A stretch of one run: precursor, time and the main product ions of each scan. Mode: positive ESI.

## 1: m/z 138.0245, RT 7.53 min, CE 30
94.0654   9999; 110.0604   8563; 92.0495   2246; 138.0226   1564

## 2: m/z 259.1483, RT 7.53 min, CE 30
57.9356   9999; 161.0553   9304; 182.1426   8290

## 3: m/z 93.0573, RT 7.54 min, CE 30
93.0577   9999; 73.5055   1745; 53.3191   1733; 62.9899   1636

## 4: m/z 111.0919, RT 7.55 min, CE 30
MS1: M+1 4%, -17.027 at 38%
111.0920   9999; 70.0654   1969

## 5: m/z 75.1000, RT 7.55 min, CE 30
75.1000   9999

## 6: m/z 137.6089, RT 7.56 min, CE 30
94.0654   9999; 110.0603   7536; 92.0498   1828

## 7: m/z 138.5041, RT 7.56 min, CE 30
94.0655   9999; 110.0605   6823; 92.0497   1761; 96.0443   1257

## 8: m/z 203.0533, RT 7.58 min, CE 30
203.0533   9999; 78.9660   76; 121.9361   72

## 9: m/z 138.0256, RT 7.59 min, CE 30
94.0654   9999; 110.0603   8083; 92.0498   2364

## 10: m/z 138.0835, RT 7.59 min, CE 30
94.0654   9999; 110.0604   7616; 92.0498   2067

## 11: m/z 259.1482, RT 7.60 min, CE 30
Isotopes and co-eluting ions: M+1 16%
188.0683   9999; 126.0602   4971; 159.2037   4828; 70.8894   4337

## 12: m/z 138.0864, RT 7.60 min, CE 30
94.0654   9999; 110.0604   7545; 92.0497   1824

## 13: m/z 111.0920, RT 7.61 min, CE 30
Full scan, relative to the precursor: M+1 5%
111.0920   9999; 70.0653   2247

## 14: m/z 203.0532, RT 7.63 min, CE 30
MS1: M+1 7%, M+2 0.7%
203.0532   9999

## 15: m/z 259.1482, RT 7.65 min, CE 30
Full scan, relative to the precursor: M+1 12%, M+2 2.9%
199.1478   9999; 107.1620   6292; 89.6938   5613; 155.3867   5096

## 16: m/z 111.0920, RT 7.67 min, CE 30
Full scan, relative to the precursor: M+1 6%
111.0919   9999; 70.0653   2345

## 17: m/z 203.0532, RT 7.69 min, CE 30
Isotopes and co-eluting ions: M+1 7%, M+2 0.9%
203.0532   9999

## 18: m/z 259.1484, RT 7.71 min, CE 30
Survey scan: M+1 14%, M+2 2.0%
201.0300   9999; 65.2426   9099; 95.6666   8861; 59.2089   8479; 85.5921   8372; 114.2870   8331

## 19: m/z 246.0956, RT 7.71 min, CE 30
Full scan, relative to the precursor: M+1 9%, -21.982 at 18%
246.0955   9999; 228.0850   537

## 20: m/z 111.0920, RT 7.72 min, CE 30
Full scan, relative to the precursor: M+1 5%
111.0920   9999; 70.0654   2328

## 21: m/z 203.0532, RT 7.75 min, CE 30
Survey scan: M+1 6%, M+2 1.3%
203.0532   9999; 132.1025   532; 86.0966   435; 157.1345   55

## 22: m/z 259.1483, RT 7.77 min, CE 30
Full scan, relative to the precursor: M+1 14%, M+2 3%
187.2213   9999; 219.1785   9171; 178.7797   8560

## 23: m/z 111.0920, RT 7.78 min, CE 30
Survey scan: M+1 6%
111.0920   9999; 70.0654   2253

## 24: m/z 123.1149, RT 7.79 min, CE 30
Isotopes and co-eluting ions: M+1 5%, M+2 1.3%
77.1093   9999; 123.1149   3254

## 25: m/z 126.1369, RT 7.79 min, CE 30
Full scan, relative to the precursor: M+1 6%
80.1312   9999; 62.0985   583; 126.1370   212

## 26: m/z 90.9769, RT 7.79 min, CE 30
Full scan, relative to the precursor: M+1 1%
62.9819   9999; 54.8557   5798; 55.9133   4937; 54.2805   4683; 74.1606   4642; 82.2222   4610

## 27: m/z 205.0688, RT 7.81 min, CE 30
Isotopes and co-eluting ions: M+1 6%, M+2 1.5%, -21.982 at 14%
205.0691   9999; 201.8631   110; 149.0224   81; 86.0965   74; 61.9814   67

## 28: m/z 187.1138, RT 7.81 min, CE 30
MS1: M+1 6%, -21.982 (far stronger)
125.0213   9999; 187.1136   3205; 143.0315   309

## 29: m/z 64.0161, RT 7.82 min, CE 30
57.1772   9999

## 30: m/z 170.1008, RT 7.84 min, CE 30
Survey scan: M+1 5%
170.1005   9999; 125.1161   191; 141.0004   59; 92.0496   57; 124.1130   52

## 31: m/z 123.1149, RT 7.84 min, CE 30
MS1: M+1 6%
77.1093   9999; 123.1148   3376

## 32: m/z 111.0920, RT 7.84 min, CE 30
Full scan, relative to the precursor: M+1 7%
111.0920   9999; 70.0654   2230

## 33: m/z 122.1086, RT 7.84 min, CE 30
76.1030   9999; 122.1085   3278

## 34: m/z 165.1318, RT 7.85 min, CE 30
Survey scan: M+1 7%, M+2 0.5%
165.1318   9999; 103.0393   1539; 105.1105   385; 85.0288   241

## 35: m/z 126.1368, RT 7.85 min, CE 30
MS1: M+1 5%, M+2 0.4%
80.1312   9999; 62.0985   577

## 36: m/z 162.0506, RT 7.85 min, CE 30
103.0393   9999; 60.0812   9074; 162.0510   4021; 102.0917   2594; 85.0287   1655

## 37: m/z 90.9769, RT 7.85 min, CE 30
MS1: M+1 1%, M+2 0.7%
90.9765   9999; 77.6977   8710; 61.6880   8676

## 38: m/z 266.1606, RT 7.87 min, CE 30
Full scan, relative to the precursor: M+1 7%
104.1072   9999; 266.1608   8525

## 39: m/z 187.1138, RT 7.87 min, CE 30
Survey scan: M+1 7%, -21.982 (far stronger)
125.0213   9999; 187.1137   3474; 143.0321   277

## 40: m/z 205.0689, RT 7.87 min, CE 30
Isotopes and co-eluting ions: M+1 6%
205.0690   9999; 205.0234   52

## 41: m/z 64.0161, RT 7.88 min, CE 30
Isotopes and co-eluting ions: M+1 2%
52.4195   9999; 50.7287   9618; 55.3846   9511; 59.7346   9325; 53.6421   9218; 61.9992   9086; 57.3840   8481; 61.9649   8319; 61.2334   8031; 55.9847   8017; 59.0620   7929; 61.5453   7582; 51.5360   7553; 59.9780   7441

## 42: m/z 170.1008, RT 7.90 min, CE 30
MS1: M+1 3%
170.1003   9999; 95.0494   190; 92.0498   88; 125.1158   80; 141.0006   66

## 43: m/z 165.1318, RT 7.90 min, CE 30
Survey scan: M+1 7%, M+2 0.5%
165.1318   9999; 103.0392   1489; 105.1104   352; 85.0287   229; 123.0443   51

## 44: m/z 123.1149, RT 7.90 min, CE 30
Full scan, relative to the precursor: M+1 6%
77.1093   9999; 123.1149   3152

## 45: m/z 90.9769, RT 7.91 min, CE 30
89.3444   9999; 88.3290   9427; 51.1568   8529

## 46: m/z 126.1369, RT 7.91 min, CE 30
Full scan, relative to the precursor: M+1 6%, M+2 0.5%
80.1312   9999; 62.0985   467

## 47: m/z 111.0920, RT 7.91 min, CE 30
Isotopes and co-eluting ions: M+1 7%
111.0920   9999; 70.0654   2229

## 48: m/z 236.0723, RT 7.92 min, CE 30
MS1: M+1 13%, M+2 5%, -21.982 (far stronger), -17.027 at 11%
219.0479   9999; 236.0712   9309; 141.0006   2461; 104.1071   847; 95.0491   840

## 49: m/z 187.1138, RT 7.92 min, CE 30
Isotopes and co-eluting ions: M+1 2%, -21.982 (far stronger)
125.0213   9999; 187.1135   3227; 143.0317   256

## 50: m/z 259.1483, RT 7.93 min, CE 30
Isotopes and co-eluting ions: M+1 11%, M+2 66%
172.0663   9999; 101.5070   8719; 56.8739   8488; 51.1026   7690; 106.5009   7385; 74.7776   6654

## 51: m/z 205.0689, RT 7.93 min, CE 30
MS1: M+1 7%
205.0689   9999

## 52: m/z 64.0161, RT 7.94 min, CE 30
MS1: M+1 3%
53.1259   9999; 59.7072   9402; 57.9773   8982; 55.6150   8750; 61.2029   8720; 60.2080   8686; 57.4846   8577; 51.2893   8458; 56.9033   8409; 55.0294   8221; 54.8739   8147; 52.2083   7999; 55.4526   7767; 57.6650   7624

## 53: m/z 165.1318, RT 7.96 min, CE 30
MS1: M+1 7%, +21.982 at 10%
165.1318   9999; 103.0393   1556; 105.1105   365; 85.0287   248; 123.0442   111

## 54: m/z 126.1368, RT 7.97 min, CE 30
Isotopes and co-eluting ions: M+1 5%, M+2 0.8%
80.1312   9999; 62.0985   485

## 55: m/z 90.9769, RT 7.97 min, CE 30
62.9822   9999; 55.1025   6439; 77.2904   6439; 58.4651   6208

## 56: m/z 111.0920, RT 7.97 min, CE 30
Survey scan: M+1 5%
111.0920   9999; 70.0654   2250

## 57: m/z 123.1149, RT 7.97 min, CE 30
77.1093   9999; 123.1150   3183

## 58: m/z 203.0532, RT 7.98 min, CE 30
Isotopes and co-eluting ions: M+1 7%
203.0533   9999; 86.0967   1155; 132.1018   117; 100.0759   117

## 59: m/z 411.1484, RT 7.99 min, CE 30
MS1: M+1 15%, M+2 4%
217.0689   9999; 235.0790   204

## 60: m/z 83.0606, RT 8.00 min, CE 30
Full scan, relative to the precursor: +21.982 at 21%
83.0606   9999; 56.0499   253

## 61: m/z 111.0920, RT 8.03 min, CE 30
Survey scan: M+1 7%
111.0920   9999; 70.0654   2178

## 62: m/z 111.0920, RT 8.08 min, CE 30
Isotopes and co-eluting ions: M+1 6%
111.0920   9999; 70.0654   2159

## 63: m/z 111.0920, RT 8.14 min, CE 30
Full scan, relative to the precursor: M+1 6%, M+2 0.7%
111.0920   9999; 70.0654   2245

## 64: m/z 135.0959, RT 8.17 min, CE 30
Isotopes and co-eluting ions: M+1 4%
93.0740   9999; 135.0959   6733; 90.0743   340; 117.0852   258

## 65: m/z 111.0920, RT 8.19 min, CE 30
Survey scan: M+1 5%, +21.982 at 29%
111.0919   9999; 70.0653   2119

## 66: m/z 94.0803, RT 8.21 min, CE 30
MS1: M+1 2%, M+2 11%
94.0803   9999; 91.4128   575; 67.1429   514; 64.5139   514; 54.5923   496; 50.3027   475; 59.8430   473; 91.0843   444

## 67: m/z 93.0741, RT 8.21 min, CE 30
93.0740   9999; 62.4899   513; 52.4361   445; 62.7885   424; 72.4338   413; 56.6034   402; 53.9019   388

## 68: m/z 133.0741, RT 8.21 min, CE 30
91.0585   9999; 90.0552   5317; 88.0589   337; 115.0700   321; 116.0535   237

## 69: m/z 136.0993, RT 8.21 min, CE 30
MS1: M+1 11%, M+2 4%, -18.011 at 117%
94.0773   9999; 136.1005   7856; 93.0741   5312; 91.0779   238

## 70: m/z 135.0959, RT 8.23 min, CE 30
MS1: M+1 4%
93.0741   9999; 135.0959   6874

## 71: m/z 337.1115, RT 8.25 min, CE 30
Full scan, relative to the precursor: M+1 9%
337.1113   9999; 205.0689   330

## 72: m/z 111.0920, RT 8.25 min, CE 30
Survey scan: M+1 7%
111.0920   9999; 70.0653   2182

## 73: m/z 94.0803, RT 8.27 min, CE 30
50.1331   9999; 50.0330   9431

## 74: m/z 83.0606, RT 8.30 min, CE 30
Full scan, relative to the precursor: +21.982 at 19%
83.0606   9999; 56.0498   212

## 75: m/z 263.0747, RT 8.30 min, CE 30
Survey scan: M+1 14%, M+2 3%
263.0746   9999; 69.0338   268; 129.0550   164

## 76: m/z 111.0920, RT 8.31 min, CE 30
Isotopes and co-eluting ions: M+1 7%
111.0920   9999; 70.0653   2102

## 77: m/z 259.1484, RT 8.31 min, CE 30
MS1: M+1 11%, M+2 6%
104.5458   9999; 67.9448   9706; 62.0283   9699; 72.2362   9699; 207.4483   9459

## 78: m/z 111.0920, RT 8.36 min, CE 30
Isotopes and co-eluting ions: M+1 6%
111.0920   9999; 70.0653   2203

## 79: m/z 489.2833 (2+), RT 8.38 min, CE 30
489.2836   9999; 110.0716   6288; 223.1560   3962; 70.0653   3012; 251.1510   2800; 244.1664   2488; 346.2249   2359; 727.4153   1821; 614.3320   1175; 364.2361   1166; 178.1343   1012; 147.1133   1009; 84.0811   999; 129.1025   949

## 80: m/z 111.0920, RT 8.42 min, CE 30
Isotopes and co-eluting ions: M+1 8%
111.0920   9999; 70.0654   2231

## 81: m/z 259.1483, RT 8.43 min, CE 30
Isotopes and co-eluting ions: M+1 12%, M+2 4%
127.0505   9999; 84.0811   9322; 198.9601   8456; 198.9422   7049; 77.9010   4298; 129.0456   3722

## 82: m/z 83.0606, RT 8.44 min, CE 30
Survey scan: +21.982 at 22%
83.0606   9999; 56.0498   246

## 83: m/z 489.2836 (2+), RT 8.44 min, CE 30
489.2837   9999; 110.0716   7309; 223.1561   4834; 70.0653   4465; 251.1508   3130; 244.1665   2895; 346.2249   2478; 217.1185   2071; 727.4164   2008; 218.1223   1678; 147.1133   1255; 130.0655   1202; 84.0809   1187; 129.1024   1124

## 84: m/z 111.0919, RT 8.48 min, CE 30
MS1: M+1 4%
111.0919   9999; 70.0653   2103

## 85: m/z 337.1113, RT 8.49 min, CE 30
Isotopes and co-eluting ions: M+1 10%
337.1112   9999; 205.0688   409

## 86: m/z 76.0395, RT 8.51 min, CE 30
76.0395   9999; 52.7356   831; 63.7525   737; 54.3671   712; 65.7617   689

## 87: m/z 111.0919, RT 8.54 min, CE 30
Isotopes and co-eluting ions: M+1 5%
111.0919   9999; 70.0653   2235

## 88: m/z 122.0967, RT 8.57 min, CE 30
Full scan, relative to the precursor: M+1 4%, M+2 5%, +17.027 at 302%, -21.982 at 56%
122.0967   9999; 79.0541   82

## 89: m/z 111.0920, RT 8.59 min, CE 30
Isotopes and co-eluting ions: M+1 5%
111.0920   9999; 70.0654   2323

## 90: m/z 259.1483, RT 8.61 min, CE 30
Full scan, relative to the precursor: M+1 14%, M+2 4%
97.0288   9999; 85.0290   351; 103.8281   318; 107.5794   311; 57.8023   300; 51.9455   293

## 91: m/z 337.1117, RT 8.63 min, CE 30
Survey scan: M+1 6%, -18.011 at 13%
337.1113   9999; 205.0683   75

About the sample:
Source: Homo sapiens
Instrument: Thermo Q Exactive Plus Orbitrap
Study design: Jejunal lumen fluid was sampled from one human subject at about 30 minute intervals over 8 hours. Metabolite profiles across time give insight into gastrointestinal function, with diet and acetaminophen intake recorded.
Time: time point 8
Method: HILIC, positive mode
Material: jejunum lumen supernatant
Run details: factor: Time point 8
Dataset: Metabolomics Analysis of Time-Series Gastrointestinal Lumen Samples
